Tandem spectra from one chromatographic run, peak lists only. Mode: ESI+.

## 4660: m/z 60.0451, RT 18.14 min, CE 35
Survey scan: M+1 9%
-----
mz = 60.0452 int = 100
mz = 60.0673 int = 1
mz = 60.0816 int = 1
-----

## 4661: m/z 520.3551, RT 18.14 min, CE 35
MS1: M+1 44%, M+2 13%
-----
mz = 109.8785 int = 27
mz = 175.9456 int = 31
mz = 251.0473 int = 81
mz = 307.1084 int = 65
mz = 327.3323 int = 29
mz = 363.1723 int = 100
mz = 419.2362 int = 73
mz = 443.2193 int = 27
mz = 468.7988 int = 33
mz = 475.2974 int = 54
-----

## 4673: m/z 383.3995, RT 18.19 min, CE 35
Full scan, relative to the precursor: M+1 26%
-----
mz = 56.0291 int = 67
mz = 56.0757 int = 84
mz = 128.9533 int = 100
mz = 174.1597 int = 85
mz = 193.1337 int = 88
mz = 337.1006 int = 99
mz = 341.7977 int = 85
-----

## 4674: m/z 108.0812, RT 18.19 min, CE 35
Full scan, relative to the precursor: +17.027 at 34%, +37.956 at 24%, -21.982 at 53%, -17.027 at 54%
-----
mz = 59.0202 int = 2
mz = 108.0812 int = 100
-----

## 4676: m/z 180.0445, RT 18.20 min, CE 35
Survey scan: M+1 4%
-----
mz = 56.9656 int = 41
mz = 97.9918 int = 21
mz = 116.0022 int = 49
mz = 121.1354 int = 2
mz = 134.0126 int = 100
mz = 139.0179 int = 3
mz = 152.0232 int = 27
mz = 156.9870 int = 19
mz = 157.0288 int = 14
mz = 174.9849 int = 52
-----

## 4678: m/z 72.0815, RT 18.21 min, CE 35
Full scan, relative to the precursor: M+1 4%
-----
mz = 53.0394 int = 1
mz = 55.0551 int = 20
mz = 56.0503 int = 1
mz = 57.0582 int = 7
mz = 72.0815 int = 100
-----

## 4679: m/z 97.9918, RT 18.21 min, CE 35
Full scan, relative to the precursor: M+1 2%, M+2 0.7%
-----
mz = 56.9656 int = 100
-----

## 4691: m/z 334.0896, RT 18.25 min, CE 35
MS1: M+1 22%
-----
mz = 128.9540 int = 11
mz = 217.1856 int = 20
mz = 270.0482 int = 6
mz = 286.0425 int = 11
mz = 288.0577 int = 100
mz = 292.9040 int = 10
mz = 306.0683 int = 76
mz = 310.9160 int = 37
mz = 311.0741 int = 13
mz = 329.0843 int = 8
-----

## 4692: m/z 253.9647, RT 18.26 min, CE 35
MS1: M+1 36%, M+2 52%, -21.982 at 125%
-----
mz = 50.0195 int = 6
mz = 128.9541 int = 18
mz = 154.8379 int = 7
mz = 212.9386 int = 100
mz = 227.0061 int = 10
mz = 230.9501 int = 95
mz = 231.2684 int = 8
mz = 248.9531 int = 58
mz = 253.9655 int = 16
-----

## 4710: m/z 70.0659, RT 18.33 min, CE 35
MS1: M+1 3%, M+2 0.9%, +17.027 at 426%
-----
mz = 53.0394 int = 10
mz = 68.0502 int = 2
mz = 70.0659 int = 100
-----

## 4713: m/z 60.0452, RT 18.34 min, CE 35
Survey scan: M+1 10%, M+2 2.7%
-----
mz = 60.0452 int = 100
mz = 60.0674 int = 1
mz = 60.0816 int = 1
-----

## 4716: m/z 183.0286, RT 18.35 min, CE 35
-----
mz = 110.0718 int = 55
mz = 117.9813 int = 21
mz = 135.9917 int = 34
mz = 136.9968 int = 72
mz = 155.0068 int = 100
mz = 156.9870 int = 15
mz = 160.0123 int = 23
mz = 166.1339 int = 31
mz = 178.0229 int = 52
mz = 178.0390 int = 25
-----

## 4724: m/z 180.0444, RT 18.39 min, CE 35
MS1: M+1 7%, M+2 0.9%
-----
mz = 56.9656 int = 38
mz = 97.9919 int = 17
mz = 116.0023 int = 48
mz = 134.0127 int = 100
mz = 139.0181 int = 4
mz = 152.0232 int = 24
mz = 152.1067 int = 2
mz = 156.9870 int = 23
mz = 157.0287 int = 12
mz = 174.9850 int = 44
-----

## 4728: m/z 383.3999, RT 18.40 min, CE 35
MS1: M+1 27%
-----
mz = 124.0383 int = 85
mz = 175.0453 int = 97
mz = 193.1339 int = 100
mz = 229.7619 int = 92
mz = 377.9461 int = 94
-----

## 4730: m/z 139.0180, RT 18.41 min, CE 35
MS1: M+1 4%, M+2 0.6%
-----
mz = 56.9656 int = 100
mz = 64.0586 int = 8
mz = 97.9919 int = 13
mz = 116.0022 int = 19
mz = 134.0130 int = 10
-----

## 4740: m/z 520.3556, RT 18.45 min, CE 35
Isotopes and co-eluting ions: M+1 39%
-----
mz = 51.9712 int = 38
mz = 118.9931 int = 36
mz = 251.0475 int = 100
mz = 307.1093 int = 60
mz = 321.3244 int = 35
mz = 363.1724 int = 94
mz = 437.4323 int = 37
mz = 457.9751 int = 35
mz = 475.2957 int = 84
mz = 520.3561 int = 46
-----

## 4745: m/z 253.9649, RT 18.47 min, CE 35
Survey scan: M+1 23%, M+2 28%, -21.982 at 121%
-----
mz = 61.8852 int = 7
mz = 114.1039 int = 9
mz = 128.9538 int = 21
mz = 212.9389 int = 100
mz = 230.9502 int = 92
mz = 248.9533 int = 59
mz = 253.9646 int = 16
-----

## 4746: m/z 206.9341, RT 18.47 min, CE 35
-----
mz = 67.9964 int = 15
mz = 104.0559 int = 19
mz = 128.9538 int = 99
mz = 180.9647 int = 90
mz = 181.0637 int = 16
mz = 198.9715 int = 23
mz = 206.9341 int = 100
-----

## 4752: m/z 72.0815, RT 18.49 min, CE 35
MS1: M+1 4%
-----
mz = 55.0551 int = 19
mz = 57.0581 int = 7
mz = 72.0815 int = 100
-----

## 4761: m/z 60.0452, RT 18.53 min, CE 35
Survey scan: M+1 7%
-----
mz = 60.0452 int = 100
mz = 60.0674 int = 1
mz = 60.0816 int = 1
-----

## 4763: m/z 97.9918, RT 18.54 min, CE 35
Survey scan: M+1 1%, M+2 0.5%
-----
mz = 56.9656 int = 100
mz = 74.9762 int = 2
-----

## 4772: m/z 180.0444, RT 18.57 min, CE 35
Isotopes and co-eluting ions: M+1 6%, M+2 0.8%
-----
mz = 56.9656 int = 39
mz = 97.9919 int = 20
mz = 116.0022 int = 53
mz = 120.0814 int = 3
mz = 134.0126 int = 100
mz = 152.0233 int = 25
mz = 156.9870 int = 22
mz = 157.0287 int = 10
mz = 174.9850 int = 47
mz = 174.9977 int = 6
-----

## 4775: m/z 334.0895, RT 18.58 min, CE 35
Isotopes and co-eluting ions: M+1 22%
-----
mz = 128.9539 int = 10
mz = 215.8362 int = 8
mz = 215.8492 int = 27
mz = 286.0429 int = 10
mz = 288.0578 int = 100
mz = 292.9041 int = 8
mz = 306.0684 int = 78
mz = 310.9155 int = 43
mz = 311.0743 int = 13
mz = 329.0845 int = 11
-----

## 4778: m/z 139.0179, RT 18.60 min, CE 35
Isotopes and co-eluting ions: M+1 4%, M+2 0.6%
-----
mz = 56.9656 int = 100
mz = 63.9095 int = 7
mz = 70.0015 int = 6
mz = 72.9344 int = 7
mz = 75.0817 int = 7
mz = 76.0419 int = 7
mz = 94.9572 int = 6
mz = 97.9920 int = 9
mz = 104.8990 int = 6
mz = 116.0021 int = 14
-----

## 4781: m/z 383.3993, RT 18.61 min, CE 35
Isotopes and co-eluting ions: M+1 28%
-----
mz = 57.9218 int = 95
mz = 78.9758 int = 77
mz = 137.9087 int = 93
mz = 159.8819 int = 83
mz = 286.1850 int = 88
mz = 306.0921 int = 97
mz = 315.9188 int = 77
mz = 321.3316 int = 100
mz = 325.0132 int = 84
-----

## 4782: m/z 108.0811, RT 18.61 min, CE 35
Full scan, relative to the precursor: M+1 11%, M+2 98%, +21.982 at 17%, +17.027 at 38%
-----
mz = 71.9598 int = 2
mz = 78.9332 int = 3
mz = 81.0454 int = 3
mz = 100.9881 int = 3
mz = 101.9696 int = 2
mz = 108.0812 int = 100
-----

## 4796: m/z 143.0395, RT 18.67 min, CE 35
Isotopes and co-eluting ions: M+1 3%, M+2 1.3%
-----
mz = 60.9584 int = 2
mz = 78.9978 int = 3
mz = 95.0495 int = 5
mz = 97.0081 int = 20
mz = 100.1125 int = 8
mz = 120.0238 int = 100
mz = 138.0343 int = 12
mz = 141.0105 int = 2
mz = 143.0397 int = 5
-----

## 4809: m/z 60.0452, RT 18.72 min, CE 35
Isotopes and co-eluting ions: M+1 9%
-----
mz = 60.0452 int = 100
mz = 60.0673 int = 1
mz = 60.0816 int = 2
-----

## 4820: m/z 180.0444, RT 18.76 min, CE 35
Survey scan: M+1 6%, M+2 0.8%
-----
mz = 56.9656 int = 41
mz = 97.9919 int = 21
mz = 116.0022 int = 48
mz = 134.0126 int = 100
mz = 139.0180 int = 5
mz = 152.0232 int = 26
mz = 156.9869 int = 25
mz = 157.0286 int = 12
mz = 174.9850 int = 45
mz = 174.9976 int = 6
-----

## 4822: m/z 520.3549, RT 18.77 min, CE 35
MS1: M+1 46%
-----
mz = 217.2068 int = 100
mz = 251.0473 int = 23
mz = 289.8252 int = 13
mz = 301.9994 int = 20
mz = 307.1095 int = 24
mz = 316.2183 int = 14
mz = 363.1720 int = 20
mz = 404.0595 int = 14
mz = 419.2339 int = 18
mz = 475.2954 int = 30
-----

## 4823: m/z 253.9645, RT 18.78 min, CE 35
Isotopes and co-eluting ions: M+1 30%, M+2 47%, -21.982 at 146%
-----
mz = 120.0530 int = 7
mz = 128.9537 int = 14
mz = 160.0802 int = 8
mz = 162.9472 int = 7
mz = 163.0989 int = 6
mz = 212.9384 int = 100
mz = 224.8411 int = 15
mz = 230.9502 int = 77
mz = 248.9526 int = 56
mz = 253.9645 int = 9
-----

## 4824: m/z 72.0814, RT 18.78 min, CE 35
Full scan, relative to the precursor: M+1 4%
-----
mz = 55.0550 int = 21
mz = 56.0503 int = 1
mz = 57.0581 int = 8
mz = 72.0815 int = 100
-----

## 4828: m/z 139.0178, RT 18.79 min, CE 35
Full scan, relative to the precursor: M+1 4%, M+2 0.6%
-----
mz = 56.9656 int = 100
mz = 66.9175 int = 7
mz = 97.9917 int = 16
mz = 107.1474 int = 8
mz = 116.0022 int = 25
mz = 134.0125 int = 13
-----

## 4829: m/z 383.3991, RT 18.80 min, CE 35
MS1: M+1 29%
-----
mz = 66.8903 int = 12
mz = 94.8985 int = 9
mz = 123.0877 int = 9
mz = 143.0156 int = 10
mz = 215.8523 int = 100
mz = 290.7629 int = 10
mz = 290.9276 int = 13
mz = 317.3174 int = 11
mz = 357.9769 int = 10
-----

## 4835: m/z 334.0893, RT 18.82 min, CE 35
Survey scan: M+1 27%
-----
mz = 104.9322 int = 5
mz = 128.9538 int = 13
mz = 222.9113 int = 7
mz = 286.0419 int = 13
mz = 288.0577 int = 100
mz = 292.9034 int = 9
mz = 306.0683 int = 69
mz = 310.9153 int = 44
mz = 311.0729 int = 10
mz = 329.0844 int = 6
-----

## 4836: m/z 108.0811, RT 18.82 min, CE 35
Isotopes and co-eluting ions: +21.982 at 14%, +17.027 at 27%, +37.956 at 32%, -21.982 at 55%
-----
mz = 57.0751 int = 2
mz = 81.0453 int = 2
mz = 100.9268 int = 2
mz = 108.0812 int = 100
-----

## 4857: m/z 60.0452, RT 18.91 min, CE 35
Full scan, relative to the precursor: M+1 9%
-----
mz = 60.0452 int = 100
mz = 60.0816 int = 1
-----

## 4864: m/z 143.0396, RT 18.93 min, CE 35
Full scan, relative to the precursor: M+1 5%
-----
mz = 60.9586 int = 2
mz = 70.8983 int = 2
mz = 97.0081 int = 23
mz = 100.1127 int = 6
mz = 116.0723 int = 2
mz = 120.0240 int = 100
mz = 138.0343 int = 12
mz = 141.1521 int = 2
mz = 143.0399 int = 8
-----

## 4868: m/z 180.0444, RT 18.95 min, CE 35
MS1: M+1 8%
-----
mz = 56.9656 int = 44
mz = 97.9919 int = 14
mz = 116.0023 int = 46
mz = 134.0127 int = 100
mz = 139.0181 int = 5
mz = 152.0233 int = 28
mz = 156.9870 int = 25
mz = 157.0288 int = 13
mz = 174.9850 int = 49
mz = 174.9982 int = 8
-----

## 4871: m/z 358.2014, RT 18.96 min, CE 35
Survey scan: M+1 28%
-----
mz = 68.8811 int = 25
mz = 91.0549 int = 33
mz = 106.0851 int = 22
mz = 128.9537 int = 100
mz = 187.0502 int = 25
mz = 217.2042 int = 22
mz = 282.9351 int = 56
mz = 283.1744 int = 25
mz = 288.8948 int = 50
mz = 332.8979 int = 29
-----

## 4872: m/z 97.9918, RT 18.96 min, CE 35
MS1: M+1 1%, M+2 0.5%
-----
mz = 56.9656 int = 100
-----

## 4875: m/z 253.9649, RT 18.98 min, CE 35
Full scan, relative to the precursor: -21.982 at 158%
-----
mz = 63.9566 int = 7
mz = 128.9538 int = 24
mz = 153.1164 int = 7
mz = 203.8555 int = 7
mz = 212.9386 int = 98
mz = 218.7836 int = 37
mz = 230.9503 int = 100
mz = 236.8464 int = 8
mz = 248.9528 int = 68
mz = 253.9654 int = 15
-----

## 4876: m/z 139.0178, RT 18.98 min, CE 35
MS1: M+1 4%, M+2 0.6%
-----
mz = 56.9656 int = 100
mz = 92.0802 int = 9
mz = 97.9920 int = 13
mz = 116.0023 int = 12
mz = 134.0128 int = 9
-----

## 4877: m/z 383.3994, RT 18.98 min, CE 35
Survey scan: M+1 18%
-----
mz = 62.8873 int = 6
mz = 72.0524 int = 7
mz = 186.1143 int = 6
mz = 187.0980 int = 7
mz = 193.1341 int = 6
mz = 212.9417 int = 6
mz = 214.1618 int = 100
mz = 294.9190 int = 7
mz = 301.9980 int = 13
-----

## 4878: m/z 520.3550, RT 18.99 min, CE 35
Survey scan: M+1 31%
-----
mz = 172.1602 int = 37
mz = 197.9932 int = 38
mz = 205.9633 int = 41
mz = 251.0473 int = 100
mz = 307.1089 int = 54
mz = 363.1729 int = 97
mz = 419.2336 int = 75
mz = 475.2988 int = 76
mz = 476.0503 int = 38
mz = 511.5391 int = 37
-----

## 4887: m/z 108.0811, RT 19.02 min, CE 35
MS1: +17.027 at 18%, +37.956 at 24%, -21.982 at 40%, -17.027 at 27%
-----
mz = 56.5376 int = 2
mz = 61.6643 int = 2
mz = 68.4624 int = 2
mz = 69.3686 int = 3
mz = 72.1742 int = 2
mz = 72.2897 int = 2
mz = 78.7495 int = 2
mz = 78.7607 int = 2
mz = 78.7700 int = 2
mz = 108.0812 int = 100
-----

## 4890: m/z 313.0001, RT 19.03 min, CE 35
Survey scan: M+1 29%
-----
mz = 64.0810 int = 11
mz = 91.0548 int = 100
mz = 96.1168 int = 10
mz = 128.9536 int = 21
mz = 149.0236 int = 35
mz = 222.9116 int = 17
mz = 286.8778 int = 9
mz = 286.9067 int = 38
mz = 304.8578 int = 13
mz = 304.9171 int = 26
-----

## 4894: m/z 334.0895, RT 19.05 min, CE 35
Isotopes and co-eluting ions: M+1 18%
-----
mz = 128.9539 int = 15
mz = 218.7858 int = 18
mz = 286.0423 int = 11
mz = 288.0576 int = 100
mz = 292.9044 int = 11
mz = 304.0514 int = 9
mz = 306.0682 int = 87
mz = 310.9155 int = 60
mz = 311.0743 int = 13
mz = 329.0850 int = 10
-----

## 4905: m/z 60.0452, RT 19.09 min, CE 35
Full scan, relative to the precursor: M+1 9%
-----
mz = 60.0452 int = 100
mz = 60.0816 int = 1
-----

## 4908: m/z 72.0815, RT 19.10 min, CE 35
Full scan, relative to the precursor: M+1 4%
-----
mz = 55.0551 int = 18
mz = 56.0503 int = 1
mz = 57.0581 int = 6
mz = 72.0815 int = 100
-----

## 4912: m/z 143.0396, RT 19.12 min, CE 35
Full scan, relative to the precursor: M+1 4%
-----
mz = 60.9586 int = 5
mz = 74.9561 int = 2
mz = 78.9978 int = 3
mz = 95.0497 int = 5
mz = 97.0082 int = 21
mz = 100.1125 int = 5
mz = 102.0137 int = 2
mz = 120.0239 int = 100
mz = 138.0344 int = 10
mz = 143.0399 int = 7
-----

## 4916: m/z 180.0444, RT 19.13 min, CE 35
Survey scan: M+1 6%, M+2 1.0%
-----
mz = 56.9656 int = 36
mz = 97.9919 int = 17
mz = 116.0022 int = 47
mz = 134.0126 int = 100
mz = 139.0179 int = 4
mz = 152.0230 int = 28
mz = 156.9870 int = 30
mz = 157.0286 int = 9
mz = 174.9849 int = 58
mz = 174.9981 int = 9
-----

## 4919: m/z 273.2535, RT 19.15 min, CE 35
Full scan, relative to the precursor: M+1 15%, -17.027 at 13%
-----
mz = 128.9540 int = 31
mz = 210.8047 int = 23
mz = 217.9459 int = 100
mz = 224.9451 int = 22
mz = 226.9333 int = 62
mz = 228.1967 int = 23
mz = 244.9435 int = 86
mz = 250.8821 int = 28
mz = 268.8927 int = 36
mz = 268.9467 int = 28
-----

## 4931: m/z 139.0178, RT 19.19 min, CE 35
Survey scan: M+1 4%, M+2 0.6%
-----
mz = 56.9656 int = 100
mz = 93.0064 int = 8
mz = 97.9919 int = 21
mz = 116.0021 int = 13
mz = 134.0126 int = 23
-----

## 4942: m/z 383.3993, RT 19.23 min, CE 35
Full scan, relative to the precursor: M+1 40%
-----
mz = 79.9501 int = 14
mz = 127.0260 int = 15
mz = 127.1248 int = 17
mz = 193.1329 int = 23
mz = 198.7635 int = 17
mz = 200.0083 int = 18
mz = 217.2081 int = 100
mz = 290.9307 int = 16
mz = 301.9971 int = 21
mz = 335.0557 int = 18
-----

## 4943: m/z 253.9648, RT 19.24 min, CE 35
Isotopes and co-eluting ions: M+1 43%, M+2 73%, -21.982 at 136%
-----
mz = 128.9538 int = 22
mz = 189.0551 int = 10
mz = 212.9383 int = 87
mz = 226.0744 int = 12
mz = 226.0854 int = 11
mz = 230.9503 int = 100
mz = 231.0766 int = 33
mz = 248.9532 int = 72
mz = 249.0891 int = 11
mz = 253.9656 int = 10
-----

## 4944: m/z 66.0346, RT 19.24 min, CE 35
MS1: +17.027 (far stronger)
-----
mz = 51.2449 int = 3
mz = 58.9190 int = 3
mz = 62.4565 int = 3
mz = 66.0346 int = 100
-----

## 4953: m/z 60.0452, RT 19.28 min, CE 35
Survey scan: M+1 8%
-----
mz = 60.0452 int = 100
mz = 60.0816 int = 1
-----

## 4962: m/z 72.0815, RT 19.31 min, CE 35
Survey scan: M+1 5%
-----
mz = 55.0550 int = 19
mz = 56.0502 int = 1
mz = 57.0581 int = 7
mz = 72.0815 int = 100
-----

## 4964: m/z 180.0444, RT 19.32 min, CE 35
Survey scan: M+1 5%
-----
mz = 56.9656 int = 37
mz = 97.9918 int = 16
mz = 116.0022 int = 43
mz = 134.0126 int = 100
mz = 139.0180 int = 5
mz = 152.0232 int = 23
mz = 156.9869 int = 29
mz = 157.0285 int = 11
mz = 174.9850 int = 50
mz = 174.9978 int = 9
-----

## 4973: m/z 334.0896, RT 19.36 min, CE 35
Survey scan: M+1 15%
-----
mz = 128.9539 int = 14
mz = 215.1024 int = 46
mz = 222.9119 int = 8
mz = 284.9235 int = 12
mz = 286.0422 int = 12
mz = 288.0576 int = 95
mz = 292.9038 int = 13
mz = 306.0683 int = 100
mz = 310.9151 int = 68
mz = 311.0736 int = 16
-----

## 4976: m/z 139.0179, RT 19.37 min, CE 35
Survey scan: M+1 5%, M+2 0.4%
-----
mz = 56.9656 int = 100
mz = 69.9440 int = 8
mz = 69.9459 int = 9
mz = 72.9219 int = 9
mz = 87.1020 int = 7
mz = 97.9919 int = 19
mz = 116.0022 int = 17
mz = 134.0127 int = 13
-----

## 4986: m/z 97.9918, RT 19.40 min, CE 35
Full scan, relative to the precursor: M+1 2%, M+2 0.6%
-----
mz = 56.9656 int = 100
mz = 74.9762 int = 1
-----

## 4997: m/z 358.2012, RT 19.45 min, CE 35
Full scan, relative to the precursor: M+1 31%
-----
mz = 62.0764 int = 24
mz = 107.0001 int = 26
mz = 128.9537 int = 100
mz = 143.8990 int = 26
mz = 156.8125 int = 23
mz = 282.9350 int = 50
mz = 288.8955 int = 30
mz = 290.9229 int = 43
mz = 308.8835 int = 30
mz = 332.8971 int = 39
-----

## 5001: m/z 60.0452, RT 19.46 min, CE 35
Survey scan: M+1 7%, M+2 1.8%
-----
mz = 60.0452 int = 100
mz = 60.0816 int = 1
-----

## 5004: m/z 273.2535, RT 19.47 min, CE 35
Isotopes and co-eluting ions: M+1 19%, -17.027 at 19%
-----
mz = 52.0626 int = 22
mz = 63.9978 int = 24
mz = 128.9538 int = 48
mz = 206.9339 int = 45
mz = 224.9455 int = 30
mz = 226.9334 int = 85
mz = 227.0185 int = 24
mz = 244.9445 int = 100
mz = 250.8818 int = 37
mz = 268.9453 int = 31
-----

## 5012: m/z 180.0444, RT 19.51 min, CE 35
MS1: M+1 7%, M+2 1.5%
-----
mz = 56.9656 int = 35
mz = 97.9919 int = 19
mz = 116.0022 int = 44
mz = 134.0126 int = 100
mz = 139.0179 int = 4
mz = 152.0232 int = 24
mz = 156.9870 int = 36
mz = 157.0284 int = 12
mz = 174.9850 int = 55
mz = 174.9976 int = 8
-----

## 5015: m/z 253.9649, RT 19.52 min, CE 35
-----
mz = 128.9541 int = 22
mz = 188.0710 int = 15
mz = 189.0542 int = 15
mz = 212.9386 int = 100
mz = 213.0660 int = 20
mz = 224.8263 int = 17
mz = 230.9504 int = 95
mz = 231.0767 int = 60
mz = 248.9534 int = 64
mz = 249.0870 int = 20
-----

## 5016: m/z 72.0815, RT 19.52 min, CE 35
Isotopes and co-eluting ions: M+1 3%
-----
mz = 55.0551 int = 20
mz = 56.0503 int = 1
mz = 57.0581 int = 7
mz = 72.0815 int = 100
-----

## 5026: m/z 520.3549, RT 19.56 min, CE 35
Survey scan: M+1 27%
-----
mz = 128.9534 int = 22
mz = 181.0448 int = 23
mz = 218.8056 int = 100
mz = 251.0468 int = 31
mz = 302.2969 int = 28
mz = 307.1096 int = 44
mz = 363.1723 int = 56
mz = 371.4401 int = 29
mz = 475.2954 int = 31
mz = 520.3531 int = 36
-----

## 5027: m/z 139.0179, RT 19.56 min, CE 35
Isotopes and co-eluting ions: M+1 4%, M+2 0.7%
-----
mz = 54.0740 int = 11
mz = 55.0627 int = 9
mz = 56.9656 int = 100
mz = 83.9368 int = 9
mz = 97.9918 int = 25
mz = 116.0025 int = 37
mz = 134.0130 int = 15
-----

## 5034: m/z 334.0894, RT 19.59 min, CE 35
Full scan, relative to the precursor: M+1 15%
-----
mz = 128.9539 int = 14
mz = 222.9119 int = 8
mz = 284.9233 int = 7
mz = 286.0422 int = 10
mz = 288.0577 int = 100
mz = 292.9048 int = 10
mz = 304.0543 int = 5
mz = 306.0684 int = 70
mz = 310.9155 int = 48
mz = 311.0737 int = 12
-----

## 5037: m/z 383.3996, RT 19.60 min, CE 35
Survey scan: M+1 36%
-----
mz = 51.0249 int = 58
mz = 53.0379 int = 58
mz = 69.0892 int = 57
mz = 75.0347 int = 73
mz = 120.1308 int = 66
mz = 128.9537 int = 100
mz = 143.1781 int = 65
mz = 173.9279 int = 64
-----

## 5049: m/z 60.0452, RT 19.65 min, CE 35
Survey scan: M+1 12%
-----
mz = 60.0452 int = 100
mz = 60.0816 int = 1
-----

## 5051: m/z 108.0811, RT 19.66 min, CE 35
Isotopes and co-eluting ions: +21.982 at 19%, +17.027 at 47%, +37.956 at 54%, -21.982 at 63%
-----
mz = 74.0775 int = 2
mz = 85.9060 int = 2
mz = 108.0812 int = 100
-----

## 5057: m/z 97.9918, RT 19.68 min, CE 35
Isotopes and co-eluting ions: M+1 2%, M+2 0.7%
-----
mz = 56.9656 int = 100
mz = 74.9761 int = 1
-----

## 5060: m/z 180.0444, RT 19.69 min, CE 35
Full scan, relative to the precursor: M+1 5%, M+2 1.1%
-----
mz = 56.9656 int = 36
mz = 97.9920 int = 14
mz = 116.0022 int = 38
mz = 134.0126 int = 100
mz = 139.0179 int = 4
mz = 152.0231 int = 26
mz = 156.9871 int = 32
mz = 157.0285 int = 10
mz = 174.9849 int = 55
mz = 174.9981 int = 11
-----

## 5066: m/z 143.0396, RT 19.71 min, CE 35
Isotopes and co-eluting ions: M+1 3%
-----
mz = 60.9584 int = 3
mz = 90.0262 int = 2
mz = 95.0497 int = 5
mz = 97.0080 int = 22
mz = 100.1124 int = 3
mz = 102.0133 int = 2
mz = 119.9803 int = 2
mz = 120.0239 int = 100
mz = 138.0343 int = 13
mz = 143.0397 int = 5
-----

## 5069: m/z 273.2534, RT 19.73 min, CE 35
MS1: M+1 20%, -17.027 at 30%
-----
mz = 128.9539 int = 45
mz = 206.9343 int = 28
mz = 218.7767 int = 57
mz = 218.7890 int = 51
mz = 224.9446 int = 33
mz = 226.9330 int = 90
mz = 228.1963 int = 26
mz = 244.9436 int = 100
mz = 250.8821 int = 43
mz = 268.9448 int = 28
-----

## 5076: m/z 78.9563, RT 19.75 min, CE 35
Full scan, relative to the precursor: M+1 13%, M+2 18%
-----
mz = 50.2110 int = 97
mz = 57.1461 int = 92
mz = 60.2923 int = 90
mz = 61.4738 int = 75
mz = 63.8670 int = 89
mz = 63.9983 int = 100
mz = 71.6684 int = 76
mz = 75.4222 int = 86
-----

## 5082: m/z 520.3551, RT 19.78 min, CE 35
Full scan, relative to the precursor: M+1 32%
-----
mz = 227.0464 int = 69
mz = 251.0468 int = 96
mz = 274.2130 int = 50
mz = 278.9548 int = 53
mz = 307.1088 int = 100
mz = 354.4368 int = 49
mz = 363.1724 int = 96
mz = 419.2345 int = 86
mz = 475.2993 int = 81
mz = 520.3531 int = 65
-----

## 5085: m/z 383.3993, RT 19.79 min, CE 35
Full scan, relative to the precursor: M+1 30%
-----
mz = 201.9470 int = 25
mz = 218.7938 int = 48
mz = 218.8067 int = 100
mz = 266.9578 int = 29
-----

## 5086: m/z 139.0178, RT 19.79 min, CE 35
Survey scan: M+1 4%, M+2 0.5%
-----
mz = 56.9656 int = 100
mz = 64.0330 int = 9
mz = 97.9919 int = 15
mz = 116.0022 int = 14
mz = 134.0128 int = 15
-----

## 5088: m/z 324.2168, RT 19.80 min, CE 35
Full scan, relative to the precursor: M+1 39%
-----
mz = 71.0305 int = 22
mz = 128.9538 int = 27
mz = 144.9274 int = 21
mz = 162.8557 int = 24
mz = 212.9388 int = 34
mz = 228.9169 int = 24
mz = 230.9133 int = 100
mz = 248.9242 int = 25
mz = 273.8635 int = 26
mz = 277.1137 int = 24
-----

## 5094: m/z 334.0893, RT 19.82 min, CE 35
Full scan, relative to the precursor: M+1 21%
-----
mz = 128.9537 int = 11
mz = 222.9113 int = 7
mz = 286.0422 int = 13
mz = 288.0575 int = 100
mz = 292.9044 int = 14
mz = 306.0681 int = 100
mz = 308.8840 int = 9
mz = 310.9146 int = 50
mz = 311.0734 int = 12
mz = 329.0838 int = 8
-----

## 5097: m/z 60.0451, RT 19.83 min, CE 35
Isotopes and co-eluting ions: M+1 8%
-----
mz = 60.0452 int = 100
mz = 60.0816 int = 1
-----

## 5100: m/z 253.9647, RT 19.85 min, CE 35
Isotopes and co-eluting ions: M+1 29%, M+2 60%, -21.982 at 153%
-----
mz = 89.9409 int = 10
mz = 128.9538 int = 20
mz = 192.7852 int = 13
mz = 212.9389 int = 96
mz = 218.1482 int = 9
mz = 227.0293 int = 8
mz = 230.9507 int = 100
mz = 231.0767 int = 24
mz = 248.9529 int = 75
mz = 253.9654 int = 10
-----

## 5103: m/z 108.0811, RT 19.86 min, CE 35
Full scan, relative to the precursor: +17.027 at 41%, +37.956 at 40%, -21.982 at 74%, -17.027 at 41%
-----
mz = 82.0922 int = 3
mz = 108.0812 int = 100
-----

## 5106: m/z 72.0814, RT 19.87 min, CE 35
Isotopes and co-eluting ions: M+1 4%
-----
mz = 55.0551 int = 20
mz = 56.0503 int = 1
mz = 57.0582 int = 7
mz = 72.0816 int = 100
-----

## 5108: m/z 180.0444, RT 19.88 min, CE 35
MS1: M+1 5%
-----
mz = 56.9656 int = 34
mz = 97.9918 int = 15
mz = 116.0022 int = 45
mz = 134.0126 int = 100
mz = 139.0183 int = 4
mz = 152.0231 int = 21
mz = 156.9869 int = 35
mz = 157.0285 int = 10
mz = 174.9848 int = 56
mz = 174.9980 int = 9
-----

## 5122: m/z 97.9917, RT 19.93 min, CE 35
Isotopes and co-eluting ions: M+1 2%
-----
mz = 56.9657 int = 100
mz = 74.9761 int = 1
-----

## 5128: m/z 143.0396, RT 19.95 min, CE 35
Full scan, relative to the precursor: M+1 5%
-----
mz = 60.9584 int = 3
mz = 69.0081 int = 2
mz = 71.9143 int = 2
mz = 71.9671 int = 2
mz = 72.0814 int = 3
mz = 97.0082 int = 20
mz = 100.1125 int = 4
mz = 120.0239 int = 100
mz = 138.0344 int = 11
mz = 143.0398 int = 6
-----

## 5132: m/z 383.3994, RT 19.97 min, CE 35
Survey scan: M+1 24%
-----
mz = 59.9939 int = 64
mz = 102.9760 int = 65
mz = 115.9010 int = 68
mz = 126.9002 int = 78
mz = 159.9802 int = 80
mz = 274.2431 int = 100
mz = 282.9367 int = 75
mz = 305.1125 int = 76
-----

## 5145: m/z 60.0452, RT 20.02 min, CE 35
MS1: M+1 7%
-----
mz = 60.0452 int = 100
mz = 60.0815 int = 1
-----

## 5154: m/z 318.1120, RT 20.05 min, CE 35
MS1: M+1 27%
-----
mz = 227.0375 int = 16
mz = 248.0444 int = 36
mz = 268.0490 int = 15
mz = 272.0806 int = 19
mz = 290.0913 int = 45
mz = 292.9244 int = 15
mz = 294.9200 int = 13
mz = 294.9372 int = 54
mz = 295.0961 int = 59
mz = 313.1064 int = 100
-----

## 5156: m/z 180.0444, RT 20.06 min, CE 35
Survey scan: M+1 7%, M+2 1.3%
-----
mz = 56.9656 int = 38
mz = 97.9918 int = 16
mz = 116.0022 int = 46
mz = 134.0126 int = 100
mz = 139.0180 int = 3
mz = 152.0231 int = 26
mz = 156.9869 int = 37
mz = 157.0286 int = 14
mz = 174.9848 int = 56
mz = 174.9980 int = 11
-----

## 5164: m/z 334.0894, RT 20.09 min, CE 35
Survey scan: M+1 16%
-----
mz = 128.9538 int = 10
mz = 217.2032 int = 23
mz = 284.9228 int = 8
mz = 286.0420 int = 13
mz = 288.0575 int = 100
mz = 292.9030 int = 11
mz = 304.0518 int = 9
mz = 306.0681 int = 79
mz = 310.9151 int = 57
mz = 311.0735 int = 11
-----

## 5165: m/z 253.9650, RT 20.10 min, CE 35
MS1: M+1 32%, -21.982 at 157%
-----
mz = 63.9584 int = 7
mz = 81.9887 int = 8
mz = 94.1099 int = 8
mz = 107.1175 int = 7
mz = 128.9535 int = 21
mz = 212.9386 int = 100
mz = 230.9504 int = 88
mz = 248.9532 int = 74
-----

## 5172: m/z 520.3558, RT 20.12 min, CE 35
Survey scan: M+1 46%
-----
mz = 104.8806 int = 47
mz = 124.9288 int = 48
mz = 127.0210 int = 47
mz = 251.0463 int = 100
mz = 307.1104 int = 66
mz = 333.8840 int = 52
mz = 363.1711 int = 88
mz = 419.2350 int = 71
mz = 469.7884 int = 50
mz = 475.2970 int = 82
-----

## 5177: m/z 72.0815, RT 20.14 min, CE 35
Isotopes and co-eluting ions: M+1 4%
-----
mz = 55.0551 int = 19
mz = 57.0581 int = 6
mz = 72.0815 int = 100
-----

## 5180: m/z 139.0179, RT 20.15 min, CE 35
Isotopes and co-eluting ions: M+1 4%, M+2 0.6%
-----
mz = 56.9656 int = 100
mz = 75.9377 int = 10
mz = 97.9918 int = 14
mz = 116.0022 int = 20
mz = 134.0128 int = 16
-----

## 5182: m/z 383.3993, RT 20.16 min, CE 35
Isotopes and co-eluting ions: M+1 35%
-----
mz = 68.9525 int = 76
mz = 99.8729 int = 84
mz = 109.0174 int = 67
mz = 119.1023 int = 72
mz = 205.8538 int = 100
mz = 316.9010 int = 76
mz = 334.1653 int = 78
mz = 350.8090 int = 68
-----

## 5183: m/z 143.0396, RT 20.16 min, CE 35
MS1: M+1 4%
-----
mz = 60.9584 int = 3
mz = 72.0815 int = 3
mz = 78.9978 int = 2
mz = 95.0496 int = 4
mz = 97.0081 int = 19
mz = 100.1125 int = 3
mz = 102.0134 int = 2
mz = 120.0238 int = 100
mz = 138.0344 int = 10
mz = 143.0395 int = 7
-----

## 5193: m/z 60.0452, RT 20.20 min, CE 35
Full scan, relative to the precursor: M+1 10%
-----
mz = 60.0452 int = 100
mz = 60.0816 int = 1
-----

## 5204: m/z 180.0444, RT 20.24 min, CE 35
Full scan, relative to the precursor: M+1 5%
-----
mz = 56.9656 int = 34
mz = 97.9919 int = 17
mz = 116.0022 int = 52
mz = 134.0126 int = 100
mz = 139.0182 int = 5
mz = 152.0231 int = 31
mz = 156.9869 int = 37
mz = 157.0286 int = 10
mz = 174.9849 int = 53
mz = 174.9983 int = 12
-----

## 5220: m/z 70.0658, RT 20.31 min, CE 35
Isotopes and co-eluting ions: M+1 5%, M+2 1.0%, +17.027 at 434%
-----
mz = 53.0394 int = 9
mz = 68.0503 int = 2
mz = 70.0659 int = 100
-----

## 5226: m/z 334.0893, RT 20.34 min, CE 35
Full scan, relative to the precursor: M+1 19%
-----
mz = 128.9539 int = 10
mz = 284.9236 int = 6
mz = 286.0431 int = 9
mz = 288.0576 int = 100
mz = 292.9045 int = 11
mz = 304.0527 int = 9
mz = 306.0683 int = 68
mz = 310.9149 int = 51
mz = 311.0742 int = 10
mz = 329.0846 int = 7
-----

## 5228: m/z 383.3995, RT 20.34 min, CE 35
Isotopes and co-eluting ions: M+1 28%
-----
mz = 72.9984 int = 17
mz = 79.1148 int = 17
mz = 89.9923 int = 18
mz = 200.8606 int = 16
mz = 211.1335 int = 16
mz = 216.0037 int = 67
mz = 216.0169 int = 100
mz = 256.7798 int = 19
mz = 262.2560 int = 16
mz = 350.0585 int = 25
-----

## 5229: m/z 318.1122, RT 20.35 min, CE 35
-----
mz = 217.0177 int = 50
mz = 217.0310 int = 50
mz = 248.0438 int = 58
mz = 254.0343 int = 29
mz = 288.0753 int = 24
mz = 290.0906 int = 80
mz = 292.9233 int = 36
mz = 294.9375 int = 54
mz = 295.0965 int = 92
mz = 313.1069 int = 100
-----

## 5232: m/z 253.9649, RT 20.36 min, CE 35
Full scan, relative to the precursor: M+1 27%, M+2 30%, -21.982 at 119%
-----
mz = 128.9539 int = 18
mz = 129.9581 int = 9
mz = 192.0463 int = 8
mz = 209.9332 int = 11
mz = 212.9384 int = 100
mz = 227.0463 int = 10
mz = 230.9505 int = 94
mz = 242.0625 int = 8
mz = 248.9413 int = 12
mz = 248.9531 int = 93
-----

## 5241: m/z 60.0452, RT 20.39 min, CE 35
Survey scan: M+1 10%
-----
mz = 60.0452 int = 100
mz = 60.0816 int = 1
-----

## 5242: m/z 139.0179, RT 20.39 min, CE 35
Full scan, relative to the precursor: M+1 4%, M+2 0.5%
-----
mz = 56.9656 int = 100
mz = 69.0473 int = 10
mz = 71.9212 int = 10
mz = 97.9919 int = 23
mz = 116.0021 int = 22
mz = 120.1168 int = 11
mz = 134.0129 int = 13
-----

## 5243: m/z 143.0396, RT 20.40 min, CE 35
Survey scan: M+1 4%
-----
mz = 60.9585 int = 4
mz = 82.0740 int = 2
mz = 88.0487 int = 2
mz = 95.0499 int = 4
mz = 97.0082 int = 16
mz = 100.1129 int = 5
mz = 102.0135 int = 3
mz = 120.0239 int = 100
mz = 138.0341 int = 12
mz = 143.0399 int = 8
-----

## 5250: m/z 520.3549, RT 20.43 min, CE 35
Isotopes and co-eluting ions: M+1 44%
-----
mz = 71.9469 int = 35
mz = 91.9403 int = 36
mz = 195.0272 int = 33
mz = 223.9232 int = 35
mz = 251.0471 int = 98
mz = 307.1093 int = 97
mz = 363.1725 int = 100
mz = 382.9176 int = 37
mz = 434.2829 int = 37
mz = 475.2985 int = 69
-----

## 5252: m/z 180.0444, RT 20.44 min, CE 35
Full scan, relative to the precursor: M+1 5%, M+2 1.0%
-----
mz = 56.9656 int = 32
mz = 97.9919 int = 22
mz = 116.0022 int = 46
mz = 134.0126 int = 100
mz = 152.0232 int = 25
mz = 156.9870 int = 36
mz = 157.0286 int = 11
mz = 174.9850 int = 56
mz = 174.9980 int = 13
mz = 175.0388 int = 3
-----

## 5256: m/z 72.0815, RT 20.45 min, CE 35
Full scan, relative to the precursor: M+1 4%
-----
mz = 55.0551 int = 21
mz = 56.0503 int = 1
mz = 57.0581 int = 7
mz = 72.0815 int = 100
-----

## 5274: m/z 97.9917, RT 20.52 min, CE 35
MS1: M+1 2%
-----
mz = 56.9656 int = 100
mz = 74.9762 int = 1
-----

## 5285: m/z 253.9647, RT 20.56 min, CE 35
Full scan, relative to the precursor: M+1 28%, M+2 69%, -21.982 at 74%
-----
mz = 68.9129 int = 7
mz = 68.9209 int = 8
mz = 98.8961 int = 8
mz = 128.9538 int = 22
mz = 212.9387 int = 96
mz = 230.9501 int = 100
mz = 248.9410 int = 12
mz = 248.9533 int = 78
-----

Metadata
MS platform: Q Exactive
Sample: treatment: 13C7,15N-labelled homarine; dose: 90 nM; time: 12 hours; setting: Puget Sound seawater, 8 m depth, summer; latitude and longitude as deposited: 48.15 N, 123.01 W; method: HILIC positive mode DDA; material: marine particulate matter on filter
Title: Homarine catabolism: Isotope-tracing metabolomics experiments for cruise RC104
